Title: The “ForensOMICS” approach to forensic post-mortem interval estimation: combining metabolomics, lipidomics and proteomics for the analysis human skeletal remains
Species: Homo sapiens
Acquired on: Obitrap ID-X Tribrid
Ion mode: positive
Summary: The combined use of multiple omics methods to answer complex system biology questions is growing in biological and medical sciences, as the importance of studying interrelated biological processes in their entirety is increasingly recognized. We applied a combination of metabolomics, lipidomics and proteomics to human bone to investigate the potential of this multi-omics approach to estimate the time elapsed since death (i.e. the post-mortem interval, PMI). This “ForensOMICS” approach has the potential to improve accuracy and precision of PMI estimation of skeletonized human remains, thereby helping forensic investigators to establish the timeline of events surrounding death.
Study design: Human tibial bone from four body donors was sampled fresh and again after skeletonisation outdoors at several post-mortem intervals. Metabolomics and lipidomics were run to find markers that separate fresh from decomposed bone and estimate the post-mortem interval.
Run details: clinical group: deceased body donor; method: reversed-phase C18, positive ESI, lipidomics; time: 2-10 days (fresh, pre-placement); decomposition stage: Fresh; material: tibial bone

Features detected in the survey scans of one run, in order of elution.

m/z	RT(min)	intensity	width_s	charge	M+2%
658.4765	3.17	4.7e5	10	-	-
443.3370	3.17	4.4e5	3	-	-
524.4535	3.17	4.1e5	12	-	-
518.4064	3.17	3.9e5	6	1	-
544.4586	3.17	3.9e5	5	-	-
922.6683	3.17	3.7e5	6	-	-
878.6407	3.18	7.5e5	4	-	-
619.4412	3.18	6.9e5	3	-	-
1173.8062	3.18	6.7e5	3	-	-
672.4915	3.18	6.3e5	7	-	-
487.3620	3.18	6.2e5	4	-	-
754.5470	3.18	5.6e5	4	-	-
1060.7720	3.18	5.5e5	5	1	-
575.4148	3.18	5.0e5	5	-	-
531.3881	3.18	4.7e5	3	-	-
517.3725	3.18	4.4e5	4	-	-
1140.8203	3.18	4.3e5	5	-	-
452.5206	3.20	2.0e6	5	1	-
656.5323	3.20	1.8e6	4	1	-
466.4115	3.20	1.6e6	4	-	-
527.4360	3.20	1.3e6	5	-	-
834.6152	3.20	1.3e6	4	1	-
544.4221	3.20	8.9e5	6	1	-
814.5766	3.20	8.8e5	4	-	-
572.4546	3.20	8.3e5	10	1	-
821.5716	3.20	7.8e5	6	1	-
836.5899	3.20	7.4e5	4	-	-
585.4445	3.20	7.3e5	4	2	-
816.6419	3.20	6.6e5	4	-	-
607.9608	3.20	6.5e5	4	-	-
480.4276	3.20	6.1e5	3	-	-
778.5484	3.20	6.0e5	5	-	-
554.0607	3.20	5.8e5	2	-	-
901.6274	3.20	5.6e5	4	-	-
858.6020	3.20	5.6e5	5	-	-
1052.7663	3.20	5.6e5	9	-	-
791.5941	3.20	5.5e5	4	-	-
800.5616	3.20	5.3e5	3	-	-
620.4396	3.20	5.2e5	5	-	-
865.5964	3.20	5.1e5	5	2	-
511.4416	3.20	5.0e5	3	-	-
614.4497	3.20	5.0e5	10	-	-
578.4153	3.20	4.7e5	10	-	-
640.5372	3.20	4.5e5	5	-	-
392.3751	3.20	4.3e5	10	-	-
728.5904	3.20	4.2e5	4	-	-
622.4419	3.20	4.2e5	3	-	-
598.4906	3.20	4.2e5	3	-	-
945.6535	3.20	4.0e5	5	1	-
480.3911	3.20	4.0e5	6	-	-
717.5572	3.20	3.9e5	5	-	-
636.9632	3.20	3.8e5	3	-	-
760.5794	3.20	3.8e5	5	-	-
1016.7457	3.25	4.8e5	6	1	-
524.4325	3.26	1.5e6	6	1	-
436.4012	3.26	1.2e6	6	1	-
391.3436	3.26	7.5e5	6	1	-
550.4205	3.27	1.2e6	7	-	-
501.3570	3.27	9.4e5	5	1	-
612.5059	3.27	7.4e5	6	1	-
1081.8033	3.28	1.3e6	8	-	-
665.4983	3.29	6.9e5	5	1	-
1080.7998	3.31	2.2e6	6	-	-
691.5134	3.31	1.1e6	5	1	-
693.4565	3.31	9.3e5	4	1	-
686.5579	3.31	7.5e5	13	-	-
688.5735	3.31	5.2e5	7	1	-
1082.8061	3.31	4.6e5	6	1	-
665.4628	3.31	4.6e5	5	1	-
712.5735	3.31	3.6e5	11	1	-
1036.7737	3.32	2.8e6	6	1	23
716.5316	3.32	1.2e6	4	1	17
688.5007	3.32	8.9e5	5	-	-
714.5896	3.32	7.9e5	6	1	-
542.4434	3.32	4.2e5	9	1	-
552.4038	3.34	5.8e5	5	-	-
714.5530	3.34	4.3e5	7	1	-
972.7212	3.37	6.4e5	6	1	24
568.4798	3.37	5.3e5	6	1	-
463.3801	3.38	4.9e5	8	1	20
714.5163	3.38	3.7e5	6	1	-
694.5633	3.39	4.2e5	9	1	-
992.7470	3.41	2.5e6	7	1	24
530.4429	3.41	1.4e6	9	1	-
507.3675	3.41	4.5e5	10	1	-
502.4119	3.42	4.3e5	9	1	-
483.3781	3.45	2.4e6	6	2	-
686.5208	3.45	4.5e5	8	-	-
636.4481	3.45	3.9e5	5	-	-
528.4276	3.46	7.3e5	8	1	-
524.4536	3.46	5.4e5	6	1	-
948.7209	3.47	2.8e6	6	1	18
556.4586	3.47	2.1e6	7	1	9
533.3829	3.47	7.2e5	9	1	-
708.5427	3.47	4.2e5	12	-	-
928.6946	3.48	1.3e6	3	1	15
904.6947	3.52	2.7e6	8	1	-
445.1216	3.53	2.1e6	5	-	-
522.2054	3.53	9.0e5	5	1	23
447.1193	3.53	5.3e5	5	1	-
836.0892	3.56	1.3e6	5	-	-
550.2368	3.56	1.3e6	5	1	30
422.3857	3.56	1.1e6	21	1	-
378.3596	3.56	1.1e6	8	-	-
446.1221	3.56	7.9e5	5	-	-
480.4274	3.56	6.7e5	5	1	-
533.7193	3.56	6.4e5	14	-	-
461.3651	3.56	5.8e5	8	2	-
830.6358	3.56	5.5e5	6	1	-
583.0773	3.56	5.4e5	2	-	-
906.7007	3.56	5.3e5	7	-	-
844.0867	3.56	5.2e5	2	-	-
508.4584	3.56	4.7e5	2	-	-
550.4204	3.56	4.6e5	4	-	-
729.2261	3.56	4.2e5	5	-	-
436.3648	3.56	3.9e5	22	-	-
616.9609	3.56	3.7e5	2	-	-
884.6695	3.61	1.6e6	7	1	19
700.5372	3.61	1.5e6	8	1	-
672.5045	3.61	7.8e5	6	-	-
856.6515	3.65	5.2e5	9	-	-
510.4380	3.66	9.8e5	2	-	-
726.5538	3.66	9.4e5	11	-	-
747.5687	3.66	6.6e5	13	-	-
554.4639	3.66	5.5e5	2	1	-
598.4909	3.66	3.9e5	2	-	-
698.5576	3.66	3.7e5	10	1	-
420.4065	3.69	5.8e5	6	-	-
772.6161	3.73	2.7e6	6	1	12
840.6430	3.73	1.9e6	6	1	16
436.3437	3.73	1.6e6	5	1	-
375.3486	3.73	6.8e5	8	1	-
413.2678	3.73	4.0e5	6	-	-
962.6730	3.74	1.7e6	6	1	15
391.2861	3.74	1.1e6	5	1	-
668.5466	3.74	6.5e5	5	1	25
694.5630	3.75	1.3e6	15	-	-
727.5565	3.75	6.2e5	3	1	-
597.7524	3.75	4.3e5	4	-	-
758.5787	3.75	4.1e5	7	-	-
934.6418	3.77	1.8e6	7	1	20
698.5217	3.77	8.9e5	13	1	-
939.5968	3.77	7.3e5	4	1	-
856.6511	3.78	5.9e5	11	-	-
663.4669	3.78	5.1e5	5	-	-
777.5765	3.78	4.9e5	5	1	-
703.4764	3.78	4.7e5	6	1	-
774.5643	3.78	4.5e5	8	1	-
854.6356	3.78	4.2e5	10	1	-
532.3891	3.78	3.7e5	5	-	-
418.3464	3.81	6.8e5	5	1	32
828.6192	3.81	3.7e5	8	1	-
371.3173	3.82	2.7e6	5	1	-
671.4875	3.82	2.0e6	8	1	29
666.5320	3.82	1.5e6	9	1	-
416.3751	3.82	1.5e6	6	1	-
487.3623	3.82	1.2e6	5	1	-
531.3882	3.82	1.0e6	5	-	-
733.5481	3.82	9.9e5	3	1	-
575.4144	3.82	7.8e5	5	-	-
619.4407	3.82	7.5e5	5	1	-
977.7290	3.82	7.3e5	5	1	-
473.3464	3.82	7.2e5	5	-	-
393.2994	3.82	7.2e5	5	1	-
561.3987	3.82	6.0e5	5	-	-
517.3726	3.82	5.7e5	5	1	-
861.6066	3.82	5.5e5	9	-	-
707.4940	3.82	4.7e5	5	1	-
605.4251	3.82	4.4e5	6	-	-
649.4518	3.82	4.3e5	5	-	-
1014.7819	3.82	4.2e5	3	-	-
751.5198	3.82	4.1e5	5	-	-
737.5034	3.82	4.0e5	5	-	-
859.5915	3.82	3.9e5	9	1	-
795.5449	3.82	3.6e5	5	-	-
997.6977	3.82	3.6e5	6	1	-
728.5904	3.83	1.9e6	5	1	17
443.3362	3.83	1.1e6	7	1	-
819.5967	3.83	7.6e5	6	-	-
440.3279	3.83	7.4e5	5	1	26
429.3203	3.83	6.7e5	7	-	-
399.3097	3.83	6.7e5	8	-	-
669.4721	3.83	6.6e5	8	-	-
820.6004	3.83	6.5e5	9	1	-
814.6410	3.83	6.1e5	8	-	-
455.3726	3.83	5.1e5	6	-	-
1019.7380	3.83	4.8e5	6	1	-
731.5457	3.83	4.3e5	9	-	-
836.5913	3.84	4.8e5	9	-	-
367.3376	3.87	8.8e5	7	1	-
551.3932	3.87	6.1e5	8	1	-
450.4170	3.87	4.5e5	10	1	-
1003.7437	3.88	7.1e5	6	1	-
433.3903	3.88	5.4e5	9	1	-
838.6410	3.88	4.9e5	11	1	-
695.5664	3.88	4.9e5	16	-	-
664.5166	3.88	4.8e5	10	1	-
812.6257	3.88	4.1e5	13	-	-
796.6162	3.88	1.7e6	6	1	17
845.6118	3.88	6.4e5	10	1	22
843.5897	3.88	5.3e5	9	-	-
817.5810	3.88	4.4e5	9	-	-
772.5506	3.88	4.2e5	8	-	-
692.5477	3.93	7.8e5	7	1	-
868.6880	3.93	6.5e5	6	1	-
842.6708	3.93	4.5e5	8	1	-
684.5648	3.94	1.2e6	6	1	-
656.5111	3.94	7.3e5	12	1	-
754.6211	3.94	4.1e5	6	1	-
453.3391	3.94	4.1e5	5	-	-
866.6724	3.94	4.0e5	5	1	-
670.5630	3.94	4.0e5	6	1	-
882.6672	3.94	3.6e5	5	1	-
684.5419	3.95	1.5e6	8	-	-
696.5786	3.95	1.2e6	8	1	16
518.3773	3.95	6.6e5	6	-	-
510.4380	3.95	5.7e5	3	-	-
519.3796	3.95	4.1e5	7	-	-
716.5540	3.95	4.0e5	4	1	-
534.3722	4.02	2.5e6	4	1	7
368.4268	4.02	2.0e6	6	1	-
489.3147	4.02	8.0e5	5	1	-
441.3568	4.02	4.5e5	5	1	-
640.5375	4.03	1.4e6	3	1	-
710.5583	4.03	1.3e6	15	1	-
508.4587	4.03	8.6e5	7	1	-
1036.7723	4.03	5.8e5	3	1	-
682.5276	4.03	5.7e5	13	1	-
685.5455	4.03	5.5e5	10	1	-
578.0800	4.03	5.4e5	16	-	-
752.5897	4.09	2.1e6	5	1	13
504.3628	4.11	4.0e5	6	1	-
510.4378	4.12	1.0e6	5	-	-
598.4904	4.12	5.5e5	4	-	-
866.0996	4.12	5.1e5	5	-	-
596.5111	4.16	8.9e5	6	1	-
438.5048	4.16	5.5e5	6	1	-
566.5003	4.18	5.6e5	11	-	-
568.7360	4.25	4.0e5	14	-	-
596.2243	4.28	2.7e6	5	1	37
708.5638	4.28	1.7e6	5	1	-
624.2555	4.28	1.7e6	3	1	43
777.5454	4.28	1.3e6	6	-	-
552.4849	4.28	1.0e6	5	1	-
857.6003	4.28	9.2e5	10	-	-
466.3800	4.28	7.7e5	24	-	-
673.5300	4.28	7.2e5	7	1	-
1080.7996	4.28	6.5e5	3	-	-
756.5359	4.28	6.3e5	6	-	-
554.4638	4.28	6.2e5	2	1	-
901.6275	4.28	5.2e5	9	-	-
621.7718	4.28	5.2e5	3	-	-
519.1401	4.28	4.9e5	6	-	-
642.5310	4.28	4.6e5	20	-	-
803.2449	4.28	4.6e5	6	-	-
717.5229	4.28	3.8e5	7	-	-
520.1410	4.28	3.6e5	5	-	-
495.3523	4.32	4.5e5	7	-	-
624.5425	4.32	3.8e5	6	-	-
801.5544	4.33	3.6e5	6	1	-
542.4329	4.40	1.9e6	6	1	8
668.5474	4.43	1.2e6	20	1	-
612.1649	4.43	6.3e5	12	1	38
640.5162	4.43	4.7e5	13	-	-
536.4900	4.43	3.9e5	3	-	-
670.5622	4.44	6.2e5	10	-	-
508.4588	4.44	6.1e5	6	-	-
470.4220	4.44	3.8e5	5	-	-
696.5779	4.50	1.2e6	21	1	16
492.4066	4.50	9.5e5	14	1	-
447.3486	4.50	9.4e5	14	1	-
466.4119	4.50	8.7e5	9	-	-
673.4999	4.50	7.9e5	27	-	-
859.6070	4.50	5.7e5	6	1	-
624.5209	4.50	3.8e5	6	1	-
441.2992	4.51	3.0e6	23	1	5
589.4840	4.51	4.0e5	10	1	-
666.5323	4.56	1.9e6	14	-	-
664.5377	4.56	6.3e5	5	1	-
675.6778	4.56	4.2e5	4	1	-
667.5355	4.59	8.0e5	14	-	-
924.1452	4.59	4.8e5	17	-	-
464.4326	4.60	4.3e5	3	-	-
694.5634	4.66	2.2e6	18	1	-
1153.7226	4.66	5.6e5	6	1	24
598.4908	4.66	4.0e5	3	-	-
716.5535	4.66	3.8e5	18	-	-
661.5294	4.67	5.2e5	7	-	-
422.3858	4.70	1.0e6	6	-	-
378.3597	4.70	9.1e5	16	-	-
548.7293	4.70	7.7e5	3	-	-
902.1315	4.70	7.3e5	7	-	-
554.4641	4.70	5.2e5	6	-	-
478.3909	4.70	5.0e5	7	1	70
624.5211	4.70	4.8e5	7	1	-
364.3436	4.70	4.8e5	19	-	-
923.6438	4.70	4.7e5	6	-	-
749.0405	4.70	4.5e5	5	-	-
719.5714	4.74	8.9e5	10	1	13
652.5519	4.74	6.1e5	10	1	-
841.6602	4.75	4.5e5	5	-	-
1004.7758	4.75	3.8e5	5	-	-
741.5538	4.77	3.7e5	5	-	-
629.4734	4.78	6.1e5	13	1	-
575.4142	4.78	4.8e5	5	-	-
671.4879	4.80	1.8e6	9	-	-
441.2993	4.80	1.6e6	5	1	8
672.4913	4.80	1.3e6	10	-	-
653.4771	4.80	1.1e6	6	1	-
487.3625	4.80	8.2e5	5	-	-
443.3365	4.80	7.8e5	4	-	-
812.6258	4.80	7.1e5	9	-	-
531.3884	4.80	7.0e5	5	-	-
473.3466	4.80	5.7e5	6	-	-
517.3728	4.80	5.2e5	4	-	-
817.5810	4.80	4.7e5	9	1	-
728.6037	4.80	4.1e5	8	1	-
815.5669	4.80	3.8e5	9	-	-
836.6262	4.81	8.4e5	7	1	-
717.5566	4.81	4.6e5	7	1	-
663.4658	4.81	4.3e5	5	-	-
631.4945	4.82	8.4e5	7	-	-
810.6103	4.83	5.7e5	9	-	-
613.4841	4.83	5.0e5	7	-	-
974.7307	4.83	3.6e5	9	-	-
651.5407	4.84	8.1e5	7	-	-
616.5013	4.84	5.8e5	14	-	-
702.5381	4.86	2.9e6	3	1	-
676.5529	4.86	2.3e6	6	1	-
813.5754	4.86	2.0e6	4	-	-
650.5373	4.86	1.9e6	7	-	-
835.5880	4.86	1.7e6	2	-	-
838.6411	4.86	1.6e6	9	1	-
866.6723	4.86	1.6e6	4	1	27
994.7567	4.86	1.6e6	9	1	-
1022.7879	4.86	1.4e6	4	1	-
840.6553	4.86	1.4e6	7	-	-
843.5927	4.86	1.3e6	7	1	-
864.6578	4.86	1.3e6	5	1	-
628.4648	4.86	1.1e6	7	-	-
992.7453	4.86	1.1e6	13	1	-
1080.8003	4.86	1.0e6	2	1	-
756.6365	4.86	1.0e6	5	1	-
733.5579	4.86	9.9e5	10	-	-
948.7205	4.86	9.4e5	5	1	-
1036.7728	4.86	9.2e5	6	1	39
904.6940	4.86	9.2e5	6	-	-
628.5011	4.86	8.8e5	2	-	-
879.6156	4.86	8.6e5	7	2	-
1124.8261	4.86	8.5e5	3	1	-
876.6623	4.86	8.1e5	3	1	-
901.6306	4.86	8.0e5	8	1	-
860.6680	4.86	7.9e5	5	-	-
821.5718	4.86	7.6e5	2	2	-
747.5688	4.86	7.5e5	3	-	-
399.3099	4.86	7.4e5	2	-	-
1052.7677	4.86	7.2e5	3	1	-
485.3613	4.86	7.1e5	10	-	-
878.6424	4.86	6.7e5	13	-	-
964.7139	4.86	6.5e5	12	1	45
1008.7405	4.86	6.4e5	8	1	-
844.0870	4.86	6.4e5	6	2	-
429.3203	4.86	6.3e5	2	-	-
1168.8527	4.86	6.3e5	4	1	-
716.5173	4.86	6.2e5	3	-	-
976.7454	4.86	6.1e5	9	-	-
841.5811	4.86	6.0e5	7	1	-
520.4377	4.86	5.9e5	5	-	-
627.4615	4.86	5.9e5	7	-	-
1096.7952	4.86	5.8e5	2	1	-
920.6886	4.86	5.7e5	5	-	-
670.5628	4.86	5.6e5	4	-	-
973.6991	4.86	5.6e5	4	-	-
978.7614	4.86	5.6e5	9	1	-
999.7124	4.86	5.5e5	8	1	-
832.6368	4.86	5.4e5	3	1	-
620.5115	4.86	5.4e5	3	1	-
619.4408	4.86	5.4e5	3	-	-
791.5955	4.86	5.4e5	6	1	-
576.4140	4.86	5.3e5	9	-	-
1002.7592	4.86	5.3e5	3	1	-
989.6860	4.86	5.3e5	3	-	-
896.6834	4.86	5.2e5	4	-	-
887.6128	4.86	5.2e5	3	2	-
926.7301	4.86	5.2e5	4	1	-
1020.7718	4.86	5.2e5	3	1	-
605.4788	4.86	5.2e5	7	-	-
632.4980	4.86	5.1e5	9	-	-
492.4067	4.86	5.0e5	5	-	-
826.6423	4.86	4.8e5	9	-	-
622.1065	4.86	4.7e5	6	-	-
658.4765	4.86	4.7e5	8	-	-
1006.7922	4.86	4.6e5	5	1	-
1184.8471	4.86	4.6e5	4	1	-
620.4398	4.86	4.6e5	3	-	-
980.7760	4.86	4.5e5	5	1	-
796.6307	4.86	4.5e5	3	1	-
702.5015	4.86	4.5e5	4	-	-
946.1554	4.86	4.4e5	3	-	-
788.6115	4.86	4.4e5	4	-	-
